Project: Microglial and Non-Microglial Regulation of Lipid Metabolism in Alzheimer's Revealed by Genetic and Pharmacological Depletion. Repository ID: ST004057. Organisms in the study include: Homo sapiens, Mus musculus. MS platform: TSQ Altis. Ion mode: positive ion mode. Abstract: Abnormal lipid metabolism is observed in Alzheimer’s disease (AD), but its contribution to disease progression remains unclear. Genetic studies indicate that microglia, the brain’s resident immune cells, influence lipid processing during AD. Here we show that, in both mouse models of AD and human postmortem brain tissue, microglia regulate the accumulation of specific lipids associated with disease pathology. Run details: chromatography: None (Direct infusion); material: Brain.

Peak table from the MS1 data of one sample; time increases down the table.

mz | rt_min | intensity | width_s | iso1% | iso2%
854.9 | 0.94 | 2.5e5 | 6 | - | -
949.6 | 0.94 | 2.3e5 | 250 | - | -
664.2 | 0.95 | 2.6e5 | 254 | - | -
982.1 | 0.95 | 2.6e5 | 8 | - | -
956.2 | 0.95 | 2.6e5 | 10 | - | -
591.6 | 0.95 | 2.4e5 | 9 | - | -
954.4 | 0.95 | 2.7e5 | 255 | - | -
965.4 | 0.95 | 2.4e5 | 253 | - | -
885.8 | 0.96 | 2.7e5 | 246 | - | -
557.1 | 0.96 | 2.7e5 | 9 | - | -
589.7 | 0.96 | 2.7e5 | 3 | - | -
645.8 | 0.96 | 2.6e5 | 246 | - | -
540.3 | 0.96 | 2.6e5 | 13 | - | -
684.8 | 0.96 | 2.6e5 | 5 | - | -
975.6 | 0.96 | 2.6e5 | 13 | - | -
901.1 | 0.96 | 2.5e5 | 5 | - | -
986.7 | 0.96 | 2.5e5 | 264 | - | -
933.4 | 0.96 | 2.5e5 | 269 | - | -
979.1 | 0.96 | 2.3e5 | 255 | - | -
626.3 | 0.97 | 2.8e5 | 245 | - | -
821.0 | 0.97 | 2.6e5 | 253 | - | -
623.9 | 0.97 | 2.5e5 | 257 | - | -
962.9 | 0.97 | 2.3e5 | 244 | - | -
983.4 | 0.97 | 2.0e5 | 258 | - | -
686.6 | 0.98 | 2.7e5 | 247 | - | -
860.1 | 0.98 | 2.7e5 | 250 | - | -
555.4 | 0.98 | 2.5e5 | 2 | - | -
628.9 | 0.98 | 2.5e5 | 8 | - | -
986.1 | 0.98 | 2.5e5 | 247 | - | -
909.1 | 0.98 | 2.3e5 | 246 | - | -
715.0 | 0.98 | 2.2e5 | 249 | - | -
994.5 | 0.99 | 2.6e5 | 260 | - | -
991.0 | 0.99 | 2.5e5 | 246 | - | -
992.9 | 0.99 | 2.0e5 | 262 | - | -
690.6 | 1.00 | 2.7e5 | 264 | - | -
729.0 | 1.00 | 2.6e5 | 243 | - | -
987.0 | 1.00 | 2.6e5 | 245 | - | -
978.6 | 1.00 | 2.5e5 | 294 | - | -
715.7 | 1.00 | 2.4e5 | 249 | - | -
998.4 | 1.00 | 2.4e5 | 246 | - | -
667.6 | 1.00 | 2.0e5 | 246 | - | -
982.5 | 1.00 | 2.6e5 | 282 | - | -
959.9 | 1.00 | 2.6e5 | 250 | - | -
887.9 | 1.00 | 1.6e5 | 246 | - | -
880.8 | 5.02 | 2.5e5 | 247 | - | -
633.7 | 5.02 | 2.2e5 | 245 | - | -
980.2 | 5.02 | 2.2e5 | 263 | - | -
934.6 | 5.02 | 2.1e5 | 252 | - | -
987.6 | 5.02 | 2.1e5 | 256 | - | -
927.3 | 5.03 | 2.1e5 | 4 | - | -
725.8 | 5.04 | 2.5e5 | 246 | - | -
714.1 | 5.06 | 2.5e5 | 16 | - | -
920.0 | 5.06 | 2.4e5 | 11 | - | -
999.4 | 5.06 | 2.1e5 | 3 | - | -
634.4 | 5.07 | 2.5e5 | 5 | - | -
655.9 | 5.07 | 2.4e5 | 15 | - | -
939.9 | 5.07 | 2.3e5 | 16 | - | -
852.9 | 5.07 | 2.1e5 | 5 | - | -
908.5 | 5.08 | 2.6e5 | 263 | - | -
867.8 | 5.08 | 1.9e5 | 6 | - | -
640.5 | 5.10 | 2.7e5 | 7 | - | -
648.2 | 5.10 | 2.6e5 | 248 | - | -
621.5 | 5.10 | 2.5e5 | 6 | - | -
915.0 | 5.10 | 2.4e5 | 10 | - | -
965.8 | 5.10 | 2.2e5 | 14 | - | -
962.3 | 5.11 | 2.5e5 | 15 | - | -
978.1 | 5.11 | 2.2e5 | 6 | - | -
990.0 | 5.11 | 2.1e5 | 8 | - | -
980.7 | 5.11 | 1.7e5 | 13 | - | -
874.3 | 5.12 | 2.7e5 | 255 | 84 | -
951.7 | 5.12 | 2.6e5 | 265 | - | -
822.9 | 5.12 | 2.4e5 | 5 | - | -
997.9 | 5.12 | 2.2e5 | 7 | - | -
917.9 | 5.12 | 2.0e5 | 8 | - | -
969.0 | 5.12 | 1.9e5 | 18 | - | -
904.8 | 5.14 | 2.6e5 | 10 | - | -
873.0 | 5.14 | 2.3e5 | 9 | - | -
757.8 | 5.14 | 2.3e5 | 6 | - | -
925.7 | 5.14 | 2.0e5 | 11 | - | -
863.1 | 5.14 | 1.8e5 | 8 | - | -
624.9 | 5.15 | 2.6e5 | 5 | - | -
963.7 | 5.15 | 2.5e5 | 9 | - | -
672.2 | 5.15 | 2.5e5 | 10 | - | -
857.2 | 5.15 | 2.4e5 | 16 | - | -
943.1 | 5.15 | 2.2e5 | 10 | - | -
686.3 | 5.16 | 2.8e5 | 13 | - | -
672.5 | 5.16 | 2.7e5 | 24 | - | -
663.7 | 5.16 | 2.7e5 | 15 | - | -
650.4 | 5.16 | 2.6e5 | 10 | - | -
864.9 | 5.16 | 2.6e5 | 10 | - | -
644.5 | 5.16 | 2.5e5 | 12 | - | -
976.3 | 5.16 | 2.2e5 | 25 | 87 | -
875.8 | 5.16 | 2.1e5 | 9 | - | -
923.8 | 5.16 | 2.0e5 | 20 | - | -
702.1 | 5.18 | 2.7e5 | 257 | - | -
749.3 | 5.18 | 2.6e5 | 4 | - | -
657.6 | 5.18 | 2.6e5 | 6 | - | -
979.6 | 5.18 | 2.1e5 | 11 | - | -
937.0 | 5.18 | 2.0e5 | 5 | - | -
927.1 | 5.18 | 1.6e5 | 6 | - | -
843.8 | 5.19 | 2.7e5 | 18 | - | -
882.2 | 5.19 | 2.6e5 | 14 | - | -
708.0 | 5.19 | 2.4e5 | 19 | - | -
858.2 | 5.19 | 2.4e5 | 10 | - | -
872.1 | 5.19 | 2.3e5 | 8 | - | -
971.4 | 5.19 | 2.1e5 | 22 | - | -
843.0 | 5.19 | 2.0e5 | 8 | - | -
900.8 | 5.20 | 2.6e5 | 22 | - | -
626.5 | 5.20 | 2.6e5 | 7 | - | -
943.5 | 5.20 | 2.4e5 | 7 | - | -
939.6 | 5.20 | 2.2e5 | 17 | - | -
958.1 | 5.20 | 1.9e5 | 10 | - | -
954.8 | 5.20 | 1.9e5 | 10 | - | -
940.6 | 5.22 | 2.5e5 | 7 | - | -
624.4 | 5.22 | 2.3e5 | 277 | - | -
951.8 | 5.22 | 2.0e5 | 6 | - | -
608.6 | 5.22 | 1.5e5 | 10 | - | -
656.7 | 5.23 | 2.6e5 | 10 | - | -
964.6 | 5.23 | 2.3e5 | 8 | - | -
977.5 | 5.23 | 2.2e5 | 98 | - | -
984.0 | 5.23 | 2.1e5 | 8 | - | -
936.2 | 5.24 | 2.5e5 | 30 | - | -
653.9 | 5.24 | 2.5e5 | 6 | - | -
985.3 | 5.24 | 2.5e5 | 11 | - | -
905.9 | 5.24 | 2.4e5 | 17 | - | -
900.1 | 5.24 | 2.4e5 | 17 | - | -
938.1 | 5.24 | 2.0e5 | 6 | - | -
714.9 | 5.24 | 1.8e5 | 11 | - | -
871.7 | 5.26 | 2.5e5 | 14 | - | -
866.2 | 5.26 | 2.5e5 | 4 | - | -
923.0 | 5.26 | 2.4e5 | 3 | - | -
933.5 | 5.26 | 2.3e5 | 14 | - | -
686.7 | 5.26 | 2.3e5 | 7 | - | -
951.1 | 5.26 | 2.2e5 | 6 | - | -
959.2 | 5.26 | 2.0e5 | 18 | - | -
895.9 | 5.26 | 1.9e5 | 4 | - | -
750.9 | 5.28 | 2.5e5 | 10 | - | -
911.0 | 5.28 | 2.5e5 | 15 | - | -
968.1 | 5.28 | 1.9e5 | 7 | - | -
666.0 | 5.30 | 2.5e5 | 26 | - | -
955.3 | 5.30 | 2.0e5 | 14 | - | -
989.3 | 5.30 | 1.8e5 | 6 | - | -
997.8 | 5.30 | 1.8e5 | 8 | - | -
862.0 | 5.31 | 2.5e5 | 12 | - | -
874.5 | 5.31 | 2.5e5 | 13 | - | -
926.3 | 5.31 | 2.4e5 | 25 | - | -
627.8 | 5.31 | 2.2e5 | 6 | - | -
869.7 | 5.31 | 2.2e5 | 7 | - | -
964.1 | 5.31 | 2.2e5 | 10 | - | -
666.5 | 5.32 | 2.8e5 | 10 | - | -
825.2 | 5.32 | 2.7e5 | 13 | - | -
733.7 | 5.32 | 2.6e5 | 7 | - | -
993.2 | 5.32 | 2.4e5 | 12 | - | -
983.5 | 5.32 | 1.9e5 | 8 | - | -
646.7 | 5.34 | 2.6e5 | 6 | - | -
858.9 | 5.34 | 2.4e5 | 22 | - | -
920.8 | 5.34 | 2.3e5 | 16 | - | -
988.0 | 5.34 | 2.0e5 | 28 | - | -
646.3 | 5.35 | 2.6e5 | 25 | - | -
913.7 | 5.35 | 2.5e5 | 10 | - | -
685.9 | 5.35 | 2.1e5 | 9 | - | -
928.5 | 5.36 | 2.5e5 | 12 | - | -
910.6 | 5.36 | 2.5e5 | 17 | - | -
858.0 | 5.36 | 2.4e5 | 8 | - | -
687.9 | 5.36 | 2.2e5 | 12 | - | -
683.9 | 5.36 | 2.1e5 | 12 | - | -
883.9 | 5.36 | 2.0e5 | 10 | - | -
991.2 | 5.36 | 1.5e5 | 6 | - | -
952.4 | 5.38 | 2.7e5 | 40 | - | -
877.3 | 5.38 | 2.5e5 | 14 | - | -
698.5 | 5.38 | 2.4e5 | 6 | - | -
999.4 | 5.38 | 1.8e5 | 21 | - | -
933.1 | 5.38 | 1.8e5 | 4 | - | -
896.9 | 5.39 | 2.6e5 | 6 | - | -
653.9 | 5.40 | 2.7e5 | 6 | - | -
659.8 | 5.40 | 2.6e5 | 11 | - | -
922.9 | 5.40 | 2.3e5 | 14 | - | -
939.9 | 5.40 | 2.2e5 | 20 | - | -
880.9 | 5.40 | 1.9e5 | 11 | - | -
958.7 | 5.42 | 2.7e5 | 38 | - | -
909.3 | 5.42 | 2.4e5 | 5 | - | -
610.3 | 5.43 | 2.8e5 | 23 | - | -
870.1 | 5.43 | 2.7e5 | 7 | - | -
626.5 | 5.43 | 2.6e5 | 8 | - | -
963.0 | 5.43 | 2.4e5 | 10 | - | -
924.4 | 5.43 | 2.2e5 | 34 | - | -
697.7 | 5.43 | 2.2e5 | 9 | - | -
908.5 | 5.43 | 2.1e5 | 14 | - | -
931.4 | 5.44 | 2.7e5 | 21 | - | -
905.1 | 5.44 | 2.2e5 | 9 | - | -
916.7 | 5.44 | 2.1e5 | 15 | - | -
972.0 | 5.44 | 2.1e5 | 24 | - | -
887.8 | 5.44 | 2.0e5 | 13 | - | -
950.4 | 5.44 | 2.0e5 | 18 | - | -
935.9 | 5.44 | 1.9e5 | 13 | - | -
875.5 | 5.46 | 2.5e5 | 25 | - | -
879.0 | 5.46 | 2.1e5 | 3 | - | -
995.1 | 5.46 | 2.1e5 | 6 | - | -
828.0 | 5.47 | 2.6e5 | 26 | - | -
897.8 | 5.47 | 2.5e5 | 11 | - | -
860.0 | 5.47 | 2.5e5 | 26 | - | -
909.7 | 5.47 | 2.3e5 | 13 | - | -
957.1 | 5.47 | 2.3e5 | 25 | - | -
973.9 | 5.47 | 2.1e5 | 6 | - | -
978.2 | 5.47 | 2.0e5 | 14 | - | -
684.9 | 5.48 | 2.7e5 | 22 | - | -
950.8 | 5.48 | 2.5e5 | 11 | - | -
895.0 | 5.48 | 2.5e5 | 32 | - | -
872.9 | 5.48 | 2.3e5 | 15 | - | -
980.4 | 5.48 | 2.2e5 | 10 | 83 | -
908.1 | 5.48 | 2.0e5 | 13 | - | -
928.1 | 5.48 | 1.8e5 | 6 | - | -
944.3 | 5.50 | 2.4e5 | 4 | - | -
889.1 | 5.50 | 2.3e5 | 9 | - | -
627.6 | 5.50 | 1.9e5 | 7 | - | -
888.7 | 5.51 | 2.7e5 | 40 | - | -
936.6 | 5.51 | 2.7e5 | 20 | - | -
672.1 | 5.51 | 2.4e5 | 14 | - | -
714.0 | 5.51 | 2.2e5 | 6 | - | -
961.3 | 5.51 | 2.1e5 | 10 | - | -
949.9 | 5.51 | 2.1e5 | 34 | - | -
955.0 | 5.51 | 1.8e5 | 9 | - | -
924.8 | 5.51 | 1.5e5 | 9 | - | -
874.7 | 5.52 | 2.7e5 | 29 | - | -
911.2 | 5.52 | 2.5e5 | 16 | - | -
900.0 | 5.52 | 2.1e5 | 13 | - | -
633.8 | 5.54 | 2.7e5 | 15 | - | -
720.9 | 5.54 | 2.6e5 | 14 | - | -
623.9 | 5.54 | 2.3e5 | 6 | - | -
925.8 | 5.54 | 1.9e5 | 13 | - | -
970.2 | 5.54 | 1.8e5 | 18 | - | -
634.5 | 5.55 | 2.8e5 | 26 | - | -
603.8 | 5.55 | 2.7e5 | 8 | - | -
989.6 | 5.55 | 2.6e5 | 32 | - | -
614.1 | 5.55 | 2.3e5 | 6 | - | -
921.1 | 5.55 | 2.0e5 | 5 | - | -
705.6 | 5.56 | 2.7e5 | 9 | - | -
916.3 | 5.56 | 2.6e5 | 18 | - | -
906.7 | 5.56 | 2.5e5 | 20 | - | -
915.5 | 5.56 | 2.5e5 | 31 | - | -
965.5 | 5.56 | 2.5e5 | 17 | - | -
894.1 | 5.56 | 2.4e5 | 19 | - | -
938.7 | 5.58 | 2.7e5 | 10 | - | -
845.1 | 5.58 | 2.6e5 | 5 | - | -
866.8 | 5.58 | 2.6e5 | 7 | - | -
861.9 | 5.58 | 2.5e5 | 5 | - | -
965.2 | 5.58 | 2.4e5 | 14 | - | -
995.6 | 5.58 | 2.3e5 | 18 | - | -
727.9 | 5.58 | 2.2e5 | 14 | - | -
688.6 | 5.58 | 1.7e5 | 5 | - | -
961.7 | 5.59 | 2.7e5 | 38 | - | -
678.0 | 5.59 | 2.6e5 | 26 | - | -
883.8 | 5.59 | 2.3e5 | 18 | - | -
927.2 | 5.59 | 2.3e5 | 20 | - | -
666.6 | 5.60 | 2.6e5 | 8 | - | -
959.6 | 5.60 | 2.4e5 | 10 | - | -
978.3 | 5.60 | 2.4e5 | 9 | - | -
915.1 | 5.60 | 2.2e5 | 15 | - | -
923.9 | 5.60 | 2.2e5 | 9 | - | -
953.1 | 5.60 | 2.1e5 | 22 | - | -
993.3 | 5.60 | 1.9e5 | 8 | - | -
939.4 | 5.62 | 1.8e5 | 18 | - | -
988.9 | 5.63 | 2.3e5 | 25 | - | -
914.0 | 5.63 | 2.2e5 | 5 | - | -
969.8 | 5.63 | 2.1e5 | 10 | - | -
999.0 | 5.63 | 2.0e5 | 6 | - | -
937.9 | 5.63 | 1.9e5 | 10 | - | -
604.8 | 5.64 | 2.6e5 | 10 | - | -
707.9 | 5.64 | 2.0e5 | 5 | - | -
705.7 | 5.66 | 2.7e5 | 16 | - | -
971.7 | 5.66 | 2.1e5 | 33 | - | -
961.0 | 5.66 | 1.8e5 | 5 | - | -
990.2 | 5.67 | 2.7e5 | 30 | - | -
745.6 | 5.67 | 2.6e5 | 9 | - | -
957.6 | 5.67 | 2.6e5 | 22 | - | -
715.1 | 5.67 | 2.5e5 | 18 | - | -
979.3 | 5.67 | 2.3e5 | 19 | - | -
953.5 | 5.67 | 2.2e5 | 10 | - | -
893.6 | 5.68 | 2.6e5 | 10 | - | -
907.4 | 5.68 | 2.6e5 | 32 | - | -
920.3 | 5.68 | 2.5e5 | 11 | - | -
973.1 | 5.68 | 2.4e5 | 10 | - | -
997.5 | 5.68 | 2.3e5 | 34 | - | -
898.0 | 5.68 | 2.3e5 | 11 | 75 | -
918.9 | 5.68 | 2.2e5 | 19 | - | -
980.6 | 5.70 | 2.5e5 | 30 | 83 | -
624.0 | 5.70 | 2.4e5 | 6 | - | -
983.7 | 5.70 | 2.1e5 | 26 | - | -
639.7 | 5.71 | 2.4e5 | 8 | - | -
630.6 | 5.71 | 2.1e5 | 6 | - | -
948.0 | 5.72 | 2.7e5 | 9 | - | -
986.2 | 5.72 | 2.1e5 | 15 | - | -
956.3 | 5.72 | 2.1e5 | 10 | - | -
918.1 | 5.72 | 2.0e5 | 4 | - | -
908.4 | 5.74 | 2.7e5 | 8 | - | -
994.2 | 5.74 | 2.3e5 | 15 | - | -
972.4 | 5.75 | 2.5e5 | 30 | - | -
870.1 | 5.75 | 2.4e5 | 13 | - | -
843.3 | 5.76 | 2.6e5 | 4 | 71 | -
729.0 | 5.78 | 2.7e5 | 25 | - | -
826.3 | 5.78 | 2.7e5 | 6 | - | -
993.7 | 5.78 | 2.4e5 | 55 | - | -
967.2 | 5.78 | 2.3e5 | 30 | - | -
998.0 | 5.78 | 1.7e5 | 4 | - | -
995.8 | 5.79 | 2.5e5 | 25 | - | -
990.6 | 5.79 | 2.3e5 | 26 | - | -
847.0 | 5.79 | 2.1e5 | 9 | - | -
925.9 | 5.80 | 2.7e5 | 8 | - | -
923.1 | 5.80 | 2.6e5 | 21 | - | -
891.8 | 5.80 | 2.6e5 | 23 | - | -
660.7 | 5.80 | 2.6e5 | 7 | - | -
887.9 | 5.80 | 2.5e5 | 14 | - | -
890.9 | 5.80 | 2.4e5 | 17 | - | -
962.3 | 5.80 | 2.3e5 | 30 | - | -
955.4 | 5.80 | 2.3e5 | 47 | - | -
992.0 | 5.80 | 2.2e5 | 14 | 84 | -
701.9 | 5.82 | 2.6e5 | 11 | - | -
889.0 | 5.82 | 2.3e5 | 12 | - | -
886.0 | 5.82 | 2.3e5 | 11 | - | -
890.0 | 5.82 | 2.3e5 | 14 | - | -
665.8 | 5.82 | 2.3e5 | 18 | - | -
884.7 | 5.83 | 2.7e5 | 12 | - | -
872.7 | 5.83 | 2.7e5 | 14 | - | -
665.5 | 5.83 | 2.4e5 | 10 | - | -
914.1 | 5.83 | 2.4e5 | 4 | - | -
936.3 | 5.83 | 2.3e5 | 10 | - | -
982.0 | 5.83 | 2.2e5 | 23 | - | -
942.1 | 5.83 | 2.2e5 | 23 | - | -
908.8 | 5.85 | 2.6e5 | 14 | - | -
851.1 | 5.85 | 2.6e5 | 4 | - | -
913.1 | 5.85 | 2.4e5 | 11 | - | -
971.2 | 5.85 | 2.2e5 | 18 | - | -
952.0 | 5.85 | 2.0e5 | 10 | - | -
951.2 | 5.85 | 1.9e5 | 10 | - | -
860.8 | 5.86 | 2.7e5 | 14 | - | -
957.1 | 5.86 | 2.2e5 | 10 | - | -
645.6 | 5.87 | 2.5e5 | 6 | - | -
943.8 | 5.89 | 2.7e5 | 28 | - | -
661.9 | 5.89 | 2.6e5 | 16 | - | -
859.1 | 5.89 | 2.5e5 | 6 | - | -
960.0 | 5.89 | 2.5e5 | 14 | - | -
939.8 | 5.89 | 2.4e5 | 16 | - | -
937.7 | 5.89 | 2.4e5 | 9 | - | -
995.5 | 5.89 | 2.3e5 | 7 | - | -
984.3 | 5.89 | 2.3e5 | 35 | - | -
706.8 | 5.89 | 1.9e5 | 5 | - | -
863.5 | 5.90 | 2.7e5 | 90 | - | -
983.2 | 5.90 | 1.8e5 | 6 | - | -
973.4 | 5.91 | 2.2e5 | 19 | - | -
906.1 | 5.91 | 2.2e5 | 26 | - | -
998.9 | 5.91 | 2.0e5 | 13 | - | -
702.9 | 5.93 | 2.7e5 | 27 | - | -
913.5 | 5.93 | 2.4e5 | 298 | - | -
980.3 | 5.93 | 2.1e5 | 14 | - | -
968.1 | 5.93 | 2.0e5 | 8 | - | -
894.4 | 5.94 | 2.8e5 | 24 | - | -
892.7 | 5.94 | 2.4e5 | 15 | - | -
882.1 | 5.94 | 2.2e5 | 6 | - | -
685.9 | 5.94 | 1.9e5 | 10 | - | -
949.2 | 5.94 | 1.8e5 | 6 | - | -
625.9 | 5.95 | 2.7e5 | 9 | - | -
690.7 | 5.95 | 2.2e5 | 7 | - | -
961.2 | 5.95 | 2.2e5 | 16 | - | -
627.9 | 5.95 | 2.2e5 | 6 | - | -
901.5 | 5.97 | 2.7e5 | 36 | - | -
624.6 | 5.97 | 2.5e5 | 6 | - | -
921.9 | 5.97 | 1.9e5 | 18 | - | -
943.5 | 5.97 | 1.7e5 | 5 | - | -
862.7 | 5.98 | 2.6e5 | 8 | 70 | -
928.9 | 5.98 | 2.4e5 | 7 | - | -
846.1 | 5.98 | 2.3e5 | 9 | - | -
870.2 | 5.98 | 2.2e5 | 6 | - | -
671.0 | 5.98 | 2.2e5 | 6 | - | -
972.9 | 5.98 | 2.1e5 | 10 | - | -
886.9 | 5.98 | 2.0e5 | 15 | - | -
966.1 | 5.98 | 1.8e5 | 24 | - | -
945.1 | 5.98 | 1.5e5 | 9 | - | -
978.7 | 5.99 | 2.6e5 | 11 | 80 | -
619.8 | 5.99 | 2.2e5 | 5 | - | -
630.9 | 6.01 | 2.8e5 | 18 | - | -
620.5 | 6.01 | 2.7e5 | 9 | - | -
938.8 | 6.01 | 2.7e5 | 27 | - | -
852.1 | 6.01 | 2.6e5 | 14 | - | -
996.9 | 6.01 | 2.4e5 | 30 | - | -
991.1 | 6.01 | 1.9e5 | 38 | - | -
885.3 | 6.02 | 2.7e5 | 3 | - | -
744.1 | 6.02 | 2.5e5 | 7 | - | -
650.5 | 6.02 | 2.4e5 | 12 | - | -
936.1 | 6.02 | 2.0e5 | 14 | - | -
958.5 | 6.03 | 2.4e5 | 31 | 85 | -
920.5 | 6.03 | 2.3e5 | 18 | - | -
975.4 | 6.03 | 2.1e5 | 26 | - | -
896.2 | 6.05 | 2.6e5 | 22 | - | -
917.6 | 6.05 | 2.3e5 | 22 | - | -
867.0 | 6.05 | 2.2e5 | 5 | - | -
865.0 | 6.05 | 2.2e5 | 26 | - | -
941.6 | 6.05 | 2.2e5 | 15 | - | -
883.9 | 6.05 | 2.0e5 | 8 | - | -
615.9 | 6.06 | 2.5e5 | 5 | - | -
957.6 | 6.06 | 2.5e5 | 39 | - | -
